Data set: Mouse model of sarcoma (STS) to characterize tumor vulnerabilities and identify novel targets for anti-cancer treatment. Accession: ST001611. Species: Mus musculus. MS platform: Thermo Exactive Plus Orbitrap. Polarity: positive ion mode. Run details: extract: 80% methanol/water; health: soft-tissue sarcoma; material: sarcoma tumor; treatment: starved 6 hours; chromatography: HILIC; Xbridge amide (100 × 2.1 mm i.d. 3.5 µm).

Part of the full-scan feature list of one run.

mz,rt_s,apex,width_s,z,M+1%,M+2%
166.052,116,1.7e5,10,-,-,-
82.014,116,1.5e5,10,-,-,-
384.772,116,1.5e5,17,2,67,-
316.249,116,1.4e5,6,-,-,-
274.274,116,1.3e5,7,-,-,-
123.040,116,1.0e5,7,-,-,-
131.118,116,9.6e4,23,-,-,-
128.107,116,8.3e4,25,-,-,-
101.977,116,7.7e4,10,-,-,-
100.024,116,7.6e4,9,-,-,-
509.229,116,6.6e4,5,-,-,-
122.081,116,6.5e4,21,-,-,-
183.062,116,5.5e4,7,-,-,-
180.102,116,5.3e4,10,-,-,-
302.918,116,5.2e4,6,-,-,-
198.149,116,5.2e4,9,-,-,-
130.159,116,4.6e4,17,-,-,-
155.975,116,4.5e4,7,-,-,-
201.112,116,4.4e4,7,-,-,-
176.071,116,4.1e4,24,-,-,-
308.205,116,4.0e4,7,-,-,-
449.348,116,3.8e4,7,-,-,-
183.102,116,3.5e4,15,-,-,-
399.347,116,3.5e4,44,-,-,-
143.995,116,3.4e4,5,-,-,-
158.013,118,4.7e5,9,1,18,-
143.036,118,2.6e5,10,-,-,-
125.025,118,2.3e5,10,-,-,-
116.986,118,2.3e5,11,-,-,-
115.958,118,2.0e5,21,-,-,-
101.008,118,1.7e5,9,-,-,-
325.322,118,1.3e5,9,-,-,-
222.113,118,1.2e5,21,-,-,-
82.998,118,1.2e5,10,-,-,-
152.047,118,1.1e5,26,-,-,-
143.004,118,9.6e4,9,-,-,-
97.991,118,8.2e4,9,-,-,-
288.217,118,7.0e4,10,-,-,-
161.075,118,6.7e4,11,-,-,-
111.067,118,6.2e4,20,-,-,-
74.931,118,6.1e4,18,-,-,-
102.968,118,5.6e4,9,-,-,-
119.019,118,5.6e4,9,-,-,-
104.071,118,5.6e4,21,-,-,-
84.044,118,5.5e4,35,-,-,-
198.053,118,5.4e4,16,-,-,-
137.046,118,4.7e4,40,-,-,-
178.123,118,4.7e4,18,-,-,-
94.045,118,4.4e4,15,-,-,-
236.150,118,4.4e4,26,-,-,-
267.181,118,4.2e4,17,-,-,-
260.186,118,4.1e4,11,-,-,-
300.304,118,4.1e4,15,-,-,-
318.280,118,4.0e4,12,-,-,-
204.123,118,3.9e4,31,-,-,-
76.039,118,3.9e4,6,-,-,-
161.015,118,3.9e4,17,-,-,-
432.279,118,3.7e4,18,-,-,-
148.040,118,3.7e4,17,-,-,-
154.044,118,3.7e4,21,-,-,-
506.345,118,3.5e4,11,-,-,-
189.007,118,3.4e4,6,-,-,-
133.968,118,3.4e4,18,-,-,-
328.234,118,3.4e4,5,-,-,-
195.062,119,2.5e5,9,-,-,-
136.062,119,2.2e5,39,-,-,-
345.348,119,1.3e5,11,-,-,-
154.035,119,1.3e5,9,-,-,-
172.046,119,1.2e5,7,-,-,-
561.536,119,1.1e5,12,1,41,-
188.023,119,9.9e4,9,-,-,-
160.046,119,8.9e4,10,-,-,-
136.025,119,8.7e4,9,-,-,-
125.071,119,8.1e4,31,-,-,-
170.013,119,7.8e4,7,-,-,-
173.030,119,5.2e4,7,-,-,-
190.012,119,3.7e4,15,-,-,-
151.123,120,5.2e4,18,-,-,-
554.176,120,4.4e4,9,-,-,-
166.996,120,4.3e4,15,-,-,-
112.051,120,3.7e4,17,-,-,-
520.369,121,1.5e5,15,1,52,-
382.311,121,1.2e5,13,1,26,-
528.338,121,7.7e4,15,-,-,-
236.092,121,4.8e4,22,-,-,-
403.311,121,4.2e4,9,-,-,-
380.352,121,3.7e4,11,-,-,-
283.263,121,3.5e4,12,-,-,-
75.071,121,3.1e4,6,-,-,-
136.076,121,3.0e4,17,-,-,-
240.232,121,2.9e4,6,-,-,-
265.253,122,3.6e5,13,1,20,-
304.262,122,3.5e5,9,1,18,-
398.306,122,2.6e5,13,1,31,-
322.273,122,2.5e5,20,1,18,-
441.788,122,1.9e5,21,2,53,-
544.369,122,1.9e5,13,1,40,-
537.536,122,1.8e5,11,1,53,-
334.274,122,1.6e5,15,1,21,-
70.569,122,4.9e4,12,-,-,-
